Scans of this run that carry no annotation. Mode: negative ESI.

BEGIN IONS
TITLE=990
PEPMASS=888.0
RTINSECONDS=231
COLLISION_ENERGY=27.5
875.8 32
871.5 9
870.6 14
869.8 33
864.8 5
843.5 100
837.3 12
833.2 6
826.4 6
825.6 24
801.1 8
496.4 7
487.5 12
430.1 5
END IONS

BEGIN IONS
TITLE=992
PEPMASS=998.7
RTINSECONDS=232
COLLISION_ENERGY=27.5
978.0 58
968.9 14
898.6 11
887.2 10
861.2 15
804.6 22
803.7 100
802.6 12
792.5 10
778.4 8
775.7 37
774.9 39
767.9 13
739.7 16
END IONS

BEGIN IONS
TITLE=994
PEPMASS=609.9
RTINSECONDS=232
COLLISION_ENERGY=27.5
600.8 9
600.1 90
599.1 21
598.0 43
597.4 58
596.7 82
595.1 21
594.0 100
593.3 6
591.4 40
590.4 16
589.1 7
588.0 31
316.7 13
END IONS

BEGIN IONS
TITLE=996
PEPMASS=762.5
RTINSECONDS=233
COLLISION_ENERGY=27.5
752.0 8
751.3 39
750.4 21
749.2 5
747.7 16
747.0 100
746.4 25
744.7 6
743.9 66
742.5 32
739.5 71
736.7 17
732.1 19
683.4 5
END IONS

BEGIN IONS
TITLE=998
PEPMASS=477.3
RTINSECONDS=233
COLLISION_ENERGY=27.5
460.4 13
459.3 65
416.3 24
415.3 80
392.3 24
391.3 100
END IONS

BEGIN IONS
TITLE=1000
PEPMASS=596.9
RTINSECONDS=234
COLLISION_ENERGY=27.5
586.7 6
585.9 100
585.0 41
581.3 20
580.6 4
579.0 8
578.3 28
576.9 6
573.6 6
564.0 4
563.4 5
555.8 4
423.5 12
END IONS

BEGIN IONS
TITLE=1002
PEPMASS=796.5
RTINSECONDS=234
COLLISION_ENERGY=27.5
786.1 100
781.5 56
780.1 72
775.9 45
775.1 28
774.2 17
771.5 39
769.8 17
766.1 20
765.3 52
756.1 36
755.2 21
741.5 12
727.0 16
END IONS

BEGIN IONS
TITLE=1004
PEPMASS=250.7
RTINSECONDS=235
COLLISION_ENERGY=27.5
235.3 4
206.9 10
206.2 8
179.1 4
97.0 100
78.9 19
END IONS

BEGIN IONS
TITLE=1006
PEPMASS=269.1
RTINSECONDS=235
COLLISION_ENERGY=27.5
225.1 100
END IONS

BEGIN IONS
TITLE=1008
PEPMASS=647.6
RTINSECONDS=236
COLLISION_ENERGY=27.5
636.4 9
635.5 100
634.0 5
632.2 6
631.3 40
630.6 9
629.3 6
628.3 15
618.8 6
614.4 29
610.1 13
608.0 5
607.0 15
592.4 6
END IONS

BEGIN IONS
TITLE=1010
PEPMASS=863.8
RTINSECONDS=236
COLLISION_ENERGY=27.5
853.7 44
851.6 12
847.8 100
844.5 16
843.6 18
842.6 14
841.8 33
837.9 21
831.7 7
819.6 5
813.3 8
809.7 20
803.4 9
764.1 10
END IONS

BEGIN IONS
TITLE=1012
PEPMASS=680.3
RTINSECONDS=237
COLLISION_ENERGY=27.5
669.4 100
668.8 11
661.8 11
END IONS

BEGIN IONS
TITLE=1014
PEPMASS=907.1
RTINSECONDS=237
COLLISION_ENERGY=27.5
897.8 24
897.0 86
895.1 16
893.0 30
892.2 69
891.3 100
887.3 30
886.5 29
885.5 17
883.4 11
882.5 29
876.3 20
870.4 9
349.2 9
END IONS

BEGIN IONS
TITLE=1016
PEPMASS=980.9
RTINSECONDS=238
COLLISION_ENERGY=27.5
971.8 7
963.2 7
880.7 17
843.2 13
834.1 7
786.7 13
785.7 100
784.6 11
776.6 8
758.0 14
757.1 63
750.2 13
742.4 11
721.7 18
END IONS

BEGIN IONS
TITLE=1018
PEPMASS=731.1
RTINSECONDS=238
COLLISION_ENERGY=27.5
719.0 9
715.7 9
713.3 22
710.6 6
708.5 6
687.7 5
676.4 6
675.7 100
671.3 6
668.8 5
668.2 46
471.8 4
371.4 8
END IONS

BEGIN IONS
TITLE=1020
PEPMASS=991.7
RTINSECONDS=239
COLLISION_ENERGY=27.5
960.4 9
854.8 17
797.4 28
796.6 100
795.7 32
769.1 19
768.1 98
764.3 22
762.2 8
761.0 27
743.5 8
742.5 11
732.7 21
693.0 8
END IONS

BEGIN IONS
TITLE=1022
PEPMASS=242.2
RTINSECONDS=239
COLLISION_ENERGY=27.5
226.1 11
225.0 100
182.2 5
181.1 56
END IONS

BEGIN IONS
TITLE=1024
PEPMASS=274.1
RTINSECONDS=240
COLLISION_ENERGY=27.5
231.2 11
230.1 100
200.0 5
END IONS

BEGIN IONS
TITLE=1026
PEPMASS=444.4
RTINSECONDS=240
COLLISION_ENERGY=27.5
427.2 36
426.2 65
425.5 12
401.4 25
400.2 100
382.5 18
316.3 11
315.3 39
314.2 35
304.2 7
225.1 18
181.0 12
145.9 13
128.0 13
END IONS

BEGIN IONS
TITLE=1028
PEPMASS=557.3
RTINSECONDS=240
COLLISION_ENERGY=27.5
540.0 16
539.1 15
538.0 8
514.4 6
512.4 12
481.5 10
437.1 7
414.5 7
396.5 7
395.3 36
380.3 21
379.2 100
376.9 6
364.1 6
END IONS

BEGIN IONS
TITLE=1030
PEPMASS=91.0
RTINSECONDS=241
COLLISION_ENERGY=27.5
91.0 100
89.0 1
71.0 7
59.0 4
END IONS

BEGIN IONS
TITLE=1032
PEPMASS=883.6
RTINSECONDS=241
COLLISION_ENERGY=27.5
753.4 37
752.4 100
673.5 5
536.5 4
END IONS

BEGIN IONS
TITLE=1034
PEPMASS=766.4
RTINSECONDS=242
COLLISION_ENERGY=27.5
757.0 17
756.2 87
752.2 46
751.6 85
750.5 43
746.7 42
745.7 62
744.6 12
741.7 100
735.8 88
731.7 15
726.5 15
725.7 54
687.2 15
END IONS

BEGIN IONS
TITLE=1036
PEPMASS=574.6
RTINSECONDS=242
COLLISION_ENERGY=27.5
563.6 100
559.0 7
END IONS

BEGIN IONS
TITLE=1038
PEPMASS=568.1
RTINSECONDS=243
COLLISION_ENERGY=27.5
556.8 23
556.0 63
553.1 100
550.7 21
549.7 44
548.7 10
545.5 7
544.7 9
542.3 9
540.5 8
526.9 4
524.4 10
523.0 9
423.4 7
END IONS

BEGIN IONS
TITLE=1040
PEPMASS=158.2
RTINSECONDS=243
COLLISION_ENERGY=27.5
158.2 100
139.1 1
129.0 1
117.1 1
115.2 1
113.9 1
113.1 1
112.1 1
109.1 1
101.0 1
96.9 1
87.0 1
END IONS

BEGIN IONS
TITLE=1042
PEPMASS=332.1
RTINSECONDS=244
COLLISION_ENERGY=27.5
246.1 4
245.1 100
211.0 13
167.1 5
END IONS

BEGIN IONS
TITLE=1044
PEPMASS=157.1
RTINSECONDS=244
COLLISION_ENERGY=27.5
157.2 100
156.2 11
END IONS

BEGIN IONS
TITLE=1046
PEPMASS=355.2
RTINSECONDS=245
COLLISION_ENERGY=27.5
311.1 100
237.0 28
193.1 5
END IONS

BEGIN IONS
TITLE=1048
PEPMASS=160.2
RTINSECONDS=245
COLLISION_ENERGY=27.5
160.1 16
159.1 100
END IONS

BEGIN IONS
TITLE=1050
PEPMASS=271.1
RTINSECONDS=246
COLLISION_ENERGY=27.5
254.2 10
253.1 100
210.2 10
209.2 77
END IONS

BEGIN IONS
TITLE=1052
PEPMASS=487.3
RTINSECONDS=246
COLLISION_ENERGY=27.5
470.2 28
469.2 100
467.3 6
459.2 12
444.5 7
442.1 13
426.5 7
424.2 5
412.9 10
401.5 9
389.4 5
375.4 12
357.2 6
166.9 21
END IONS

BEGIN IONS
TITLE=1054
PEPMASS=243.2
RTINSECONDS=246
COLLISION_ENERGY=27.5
78.8 100
END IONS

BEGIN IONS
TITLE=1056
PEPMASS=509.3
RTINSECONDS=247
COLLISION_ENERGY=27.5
492.3 25
491.2 100
473.2 10
390.4 8
389.3 32
END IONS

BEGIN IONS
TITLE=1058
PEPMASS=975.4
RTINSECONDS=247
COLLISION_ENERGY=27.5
567.3 40
487.2 100
END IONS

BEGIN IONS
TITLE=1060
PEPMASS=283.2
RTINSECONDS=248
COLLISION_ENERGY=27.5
266.2 10
265.2 66
222.2 13
221.2 100
END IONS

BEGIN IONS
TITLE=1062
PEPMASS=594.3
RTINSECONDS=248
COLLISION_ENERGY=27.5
577.3 26
576.2 100
515.4 8
514.4 34
497.5 14
496.3 57
END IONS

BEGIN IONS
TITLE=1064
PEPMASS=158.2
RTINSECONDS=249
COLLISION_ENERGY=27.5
158.2 100
139.1 3
113.0 2
112.1 2
111.0 1
97.0 1
END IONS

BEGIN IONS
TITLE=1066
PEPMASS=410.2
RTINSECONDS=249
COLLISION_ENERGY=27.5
393.1 15
392.2 100
391.2 5
366.3 15
305.2 6
282.3 11
281.2 74
128.0 17
END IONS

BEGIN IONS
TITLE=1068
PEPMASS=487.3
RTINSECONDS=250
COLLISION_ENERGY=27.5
470.2 32
469.1 54
468.4 33
464.8 18
444.3 100
443.4 16
442.3 34
366.3 11
357.0 11
285.0 15
266.8 12
227.1 16
221.8 11
205.1 13
END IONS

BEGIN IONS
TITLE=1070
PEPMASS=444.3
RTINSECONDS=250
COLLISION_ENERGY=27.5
427.2 21
426.2 100
401.3 12
400.3 61
382.3 5
354.3 8
316.2 13
315.2 60
314.3 15
271.2 20
146.0 29
128.0 40
END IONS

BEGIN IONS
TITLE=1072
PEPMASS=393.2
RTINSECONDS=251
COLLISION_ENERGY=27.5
314.3 16
313.2 100
END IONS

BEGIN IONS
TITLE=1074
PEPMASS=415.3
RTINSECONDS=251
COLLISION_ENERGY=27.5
398.2 7
397.2 27
396.3 40
372.2 20
371.2 43
370.5 23
356.1 18
355.1 100
353.3 11
352.3 12
339.3 22
338.1 22
334.2 5
277.5 5
END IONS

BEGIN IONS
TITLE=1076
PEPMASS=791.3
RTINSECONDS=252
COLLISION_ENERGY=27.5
776.7 57
770.6 8
766.8 100
END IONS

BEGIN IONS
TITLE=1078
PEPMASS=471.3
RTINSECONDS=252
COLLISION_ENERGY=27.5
454.4 12
453.4 58
428.4 17
427.3 58
414.3 8
410.5 15
409.3 53
397.4 17
396.4 100
357.3 10
356.3 28
353.4 10
352.3 34
339.4 12
END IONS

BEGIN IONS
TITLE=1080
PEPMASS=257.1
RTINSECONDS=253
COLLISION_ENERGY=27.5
240.3 14
239.1 100
238.4 10
214.2 4
213.2 12
211.9 5
211.1 45
195.2 29
189.0 12
177.2 7
129.0 36
127.0 26
99.0 7
END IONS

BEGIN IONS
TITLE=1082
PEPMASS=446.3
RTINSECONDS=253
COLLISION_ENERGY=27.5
429.3 26
428.3 100
427.2 8
403.4 9
402.4 50
317.2 17
273.2 29
145.9 6
128.0 23
END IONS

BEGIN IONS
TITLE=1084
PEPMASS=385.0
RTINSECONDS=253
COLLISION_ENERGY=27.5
306.2 17
305.1 100
END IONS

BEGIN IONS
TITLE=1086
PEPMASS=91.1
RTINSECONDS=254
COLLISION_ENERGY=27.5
90.9 100
89.1 2
75.0 1
70.9 6
59.1 3
END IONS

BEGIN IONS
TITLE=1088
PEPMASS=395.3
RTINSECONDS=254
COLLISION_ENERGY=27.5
378.1 34
377.1 47
376.3 44
373.2 21
372.3 24
350.9 100
350.2 25
349.3 25
336.8 31
314.2 32
309.2 67
307.3 25
284.9 23
154.0 22
END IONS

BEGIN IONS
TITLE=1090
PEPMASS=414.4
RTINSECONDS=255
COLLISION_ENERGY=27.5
397.3 27
396.3 100
371.4 12
370.3 40
357.3 9
355.2 14
353.3 9
352.2 49
340.3 22
339.3 93
338.1 9
322.2 5
321.3 16
277.4 12
END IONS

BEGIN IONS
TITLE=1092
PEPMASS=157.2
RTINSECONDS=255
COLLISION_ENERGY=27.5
157.1 100
139.0 4
126.9 1
126.0 1
113.0 6
110.9 1
101.0 1
94.9 1
85.0 1
END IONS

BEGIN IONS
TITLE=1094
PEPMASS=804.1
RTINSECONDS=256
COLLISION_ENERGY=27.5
793.8 44
790.0 35
789.3 71
788.1 30
784.4 22
783.4 54
780.3 14
779.3 100
777.8 19
774.3 16
773.3 81
768.9 14
767.4 14
763.3 41
END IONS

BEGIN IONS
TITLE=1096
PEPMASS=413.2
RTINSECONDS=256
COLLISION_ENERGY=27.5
396.3 65
395.2 13
378.4 4
370.3 28
357.3 9
355.2 14
352.4 25
339.2 100
338.0 9
334.4 5
321.3 13
294.2 14
293.5 5
277.3 10
END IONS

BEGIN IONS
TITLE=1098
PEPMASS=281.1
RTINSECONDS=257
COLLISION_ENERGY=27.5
263.0 100
END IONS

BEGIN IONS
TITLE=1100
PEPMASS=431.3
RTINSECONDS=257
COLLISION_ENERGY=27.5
412.4 4
391.2 5
324.9 5
304.9 5
304.1 28
288.1 4
161.0 15
160.0 100
END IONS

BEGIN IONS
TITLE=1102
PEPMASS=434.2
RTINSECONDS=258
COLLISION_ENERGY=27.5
390.3 100
END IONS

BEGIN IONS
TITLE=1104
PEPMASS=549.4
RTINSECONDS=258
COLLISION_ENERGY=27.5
532.5 13
531.4 40
530.8 4
488.5 19
487.4 61
464.5 25
463.4 100
END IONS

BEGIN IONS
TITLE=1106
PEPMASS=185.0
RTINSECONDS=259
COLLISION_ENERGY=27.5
185.0 28
167.0 100
157.0 5
141.1 25
140.2 13
139.2 9
138.5 5
97.0 5
89.1 8
END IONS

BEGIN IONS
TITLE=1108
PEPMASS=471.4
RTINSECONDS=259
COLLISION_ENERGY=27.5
454.4 13
453.4 50
428.4 14
427.4 57
414.2 7
410.4 11
409.2 39
397.4 20
396.3 100
356.4 17
353.4 8
352.3 23
339.4 7
321.0 8
END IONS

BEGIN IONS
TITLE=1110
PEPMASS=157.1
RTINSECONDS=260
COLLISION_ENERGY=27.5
157.0 100
139.1 4
137.0 1
129.0 1
116.8 1
113.1 5
98.1 1
END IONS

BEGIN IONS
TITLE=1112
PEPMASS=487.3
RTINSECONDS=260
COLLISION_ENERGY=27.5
477.9 12
469.2 42
468.2 19
448.1 10
443.3 32
442.3 24
427.3 11
414.4 14
383.3 42
362.4 25
361.3 100
359.2 19
345.3 29
321.2 10
END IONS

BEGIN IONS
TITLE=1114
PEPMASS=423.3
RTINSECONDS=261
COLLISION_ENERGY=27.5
407.1 19
406.2 41
405.2 100
404.0 55
390.2 17
380.1 33
379.2 87
378.1 43
340.2 15
334.3 17
327.1 13
326.4 13
167.0 40
154.0 86
END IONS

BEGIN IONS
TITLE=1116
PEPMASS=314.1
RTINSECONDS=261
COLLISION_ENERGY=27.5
295.2 5
275.0 5
272.9 13
270.1 100
269.4 25
227.1 11
183.2 20
END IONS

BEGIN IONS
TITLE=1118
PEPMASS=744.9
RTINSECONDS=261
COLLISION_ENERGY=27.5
735.6 47
734.9 100
709.7 10
703.6 7
699.8 9
END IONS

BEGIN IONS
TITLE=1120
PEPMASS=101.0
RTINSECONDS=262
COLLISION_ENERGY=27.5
100.9 100
56.9 12
END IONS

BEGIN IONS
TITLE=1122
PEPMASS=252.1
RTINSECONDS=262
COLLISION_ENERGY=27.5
235.2 5
206.6 4
127.1 8
125.9 100
END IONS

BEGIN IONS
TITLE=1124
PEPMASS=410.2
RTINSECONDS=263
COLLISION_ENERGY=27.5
393.3 14
392.2 88
391.3 7
367.1 7
366.0 26
365.2 12
342.0 10
282.3 11
281.1 100
252.2 5
251.6 4
153.9 8
128.1 15
END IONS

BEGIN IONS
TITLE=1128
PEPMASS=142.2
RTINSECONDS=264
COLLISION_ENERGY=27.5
142.2 100
133.2 3
127.0 4
125.9 1
125.0 2
114.1 1
113.1 2
112.1 1
101.0 1
99.0 1
98.1 1
86.0 1
75.0 1
70.9 3
END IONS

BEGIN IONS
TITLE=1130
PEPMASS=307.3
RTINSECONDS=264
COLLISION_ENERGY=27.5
289.1 7
279.1 8
262.2 16
261.2 86
260.2 14
259.1 100
233.3 4
END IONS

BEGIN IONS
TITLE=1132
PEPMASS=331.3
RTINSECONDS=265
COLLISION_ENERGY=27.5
314.3 7
313.3 31
288.2 18
287.2 100
270.2 13
269.1 68
244.2 7
243.2 27
189.2 4
162.0 29
END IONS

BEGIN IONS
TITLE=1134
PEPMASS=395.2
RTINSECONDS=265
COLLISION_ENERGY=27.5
395.0 21
380.2 11
377.1 34
368.6 11
352.2 23
351.1 100
350.2 82
347.4 11
331.2 11
319.4 10
316.3 13
315.0 12
313.1 22
223.3 15
END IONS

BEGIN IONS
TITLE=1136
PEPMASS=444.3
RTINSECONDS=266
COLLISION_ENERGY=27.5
427.3 67
426.2 100
401.3 11
400.3 62
399.5 9
383.3 7
382.3 8
316.4 8
315.2 64
272.1 8
271.1 24
253.2 7
146.1 87
128.1 52
END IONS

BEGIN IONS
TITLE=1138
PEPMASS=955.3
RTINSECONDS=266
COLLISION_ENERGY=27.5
940.6 5
937.7 100
934.1 17
932.3 4
931.6 12
928.9 18
925.4 5
END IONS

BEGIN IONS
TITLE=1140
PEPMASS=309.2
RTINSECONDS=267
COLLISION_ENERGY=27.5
292.2 11
291.2 58
265.3 4
248.3 20
247.1 100
END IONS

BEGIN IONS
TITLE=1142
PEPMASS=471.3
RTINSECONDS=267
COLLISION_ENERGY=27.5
454.3 16
453.3 74
452.1 100
440.3 17
428.2 12
427.4 37
426.2 17
423.1 10
411.6 21
387.3 12
355.1 13
353.2 16
341.2 43
317.5 12
END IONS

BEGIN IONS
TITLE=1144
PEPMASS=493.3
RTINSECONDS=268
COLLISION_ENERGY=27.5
493.2 4
476.3 39
475.2 100
461.0 5
450.2 5
448.2 8
419.3 4
374.4 5
373.4 16
287.0 6
END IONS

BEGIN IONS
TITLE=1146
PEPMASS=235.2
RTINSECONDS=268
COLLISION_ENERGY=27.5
225.7 5
220.2 70
217.0 5
206.3 7
203.2 13
193.0 6
191.0 40
177.6 4
164.0 7
137.1 7
98.9 6
79.0 100
END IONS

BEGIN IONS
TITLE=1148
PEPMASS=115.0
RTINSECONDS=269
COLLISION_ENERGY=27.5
115.0 100
97.0 1
70.9 5
59.0 1
END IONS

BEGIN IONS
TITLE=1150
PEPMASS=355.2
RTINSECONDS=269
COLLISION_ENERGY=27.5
312.2 4
311.1 100
193.1 5
163.1 4
162.0 50
END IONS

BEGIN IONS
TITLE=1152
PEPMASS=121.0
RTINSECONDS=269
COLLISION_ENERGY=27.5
121.0 100
101.0 1
77.1 2
END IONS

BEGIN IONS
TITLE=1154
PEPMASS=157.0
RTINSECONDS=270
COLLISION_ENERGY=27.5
157.1 100
139.2 2
129.0 1
112.9 4
111.8 2
END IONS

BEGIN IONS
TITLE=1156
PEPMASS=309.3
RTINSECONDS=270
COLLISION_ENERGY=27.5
292.3 9
291.2 53
265.1 6
248.1 17
247.1 100
198.0 8
END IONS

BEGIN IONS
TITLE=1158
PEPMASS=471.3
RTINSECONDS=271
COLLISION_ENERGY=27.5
454.3 18
453.2 100
452.6 10
427.2 6
426.1 14
396.3 17
378.4 5
371.2 4
195.0 5
END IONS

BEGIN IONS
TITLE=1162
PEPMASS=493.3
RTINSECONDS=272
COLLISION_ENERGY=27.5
476.2 21
475.3 100
474.6 16
461.4 5
458.3 6
457.3 9
449.2 11
448.1 10
446.1 9
429.9 5
374.3 19
373.3 48
END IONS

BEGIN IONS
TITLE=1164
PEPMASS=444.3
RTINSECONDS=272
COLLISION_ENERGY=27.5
427.3 27
426.2 100
401.3 21
400.3 78
399.3 7
382.2 10
315.2 23
314.3 36
272.1 7
271.3 23
225.1 15
181.1 7
146.0 56
128.0 21
END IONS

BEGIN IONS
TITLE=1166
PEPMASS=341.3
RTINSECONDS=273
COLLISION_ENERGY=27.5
323.3 7
298.3 12
297.2 17
241.1 5
223.1 100
END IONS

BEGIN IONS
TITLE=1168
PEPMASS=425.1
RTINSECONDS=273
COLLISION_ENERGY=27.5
407.2 5
406.2 6
381.3 4
380.4 5
363.0 100
307.1 35
289.2 5
END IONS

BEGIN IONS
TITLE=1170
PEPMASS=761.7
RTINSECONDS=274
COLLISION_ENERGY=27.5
743.9 100
END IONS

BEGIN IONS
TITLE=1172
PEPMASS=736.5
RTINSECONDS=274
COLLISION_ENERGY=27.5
718.4 9
693.1 6
623.4 10
567.5 9
566.5 16
509.5 4
454.4 19
453.3 82
397.1 17
396.2 100
378.3 23
END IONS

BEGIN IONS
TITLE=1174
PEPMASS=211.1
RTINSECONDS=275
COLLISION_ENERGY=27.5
167.1 46
153.9 100
END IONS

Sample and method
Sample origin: Rattus norvegicus
Mass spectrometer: Thermo Q Exactive Orbitrap
Preparation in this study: Brain hemisphere flash frozen in liquid nitrogen; reversed phase ACE Excel 2 C18-PFP column (100 x 2.1 mm, 2 um); Thermo Q Exactive Orbitrap, positive and negative modes.
Sample: material: brain tissue; method: negative mode, reversed phase C18-PFP; chromatography: Reversed phase; ACE Excel 2 C18-PFP (100 x 2.1mm, 2um)
Data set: Cocaine administration and withdrawal
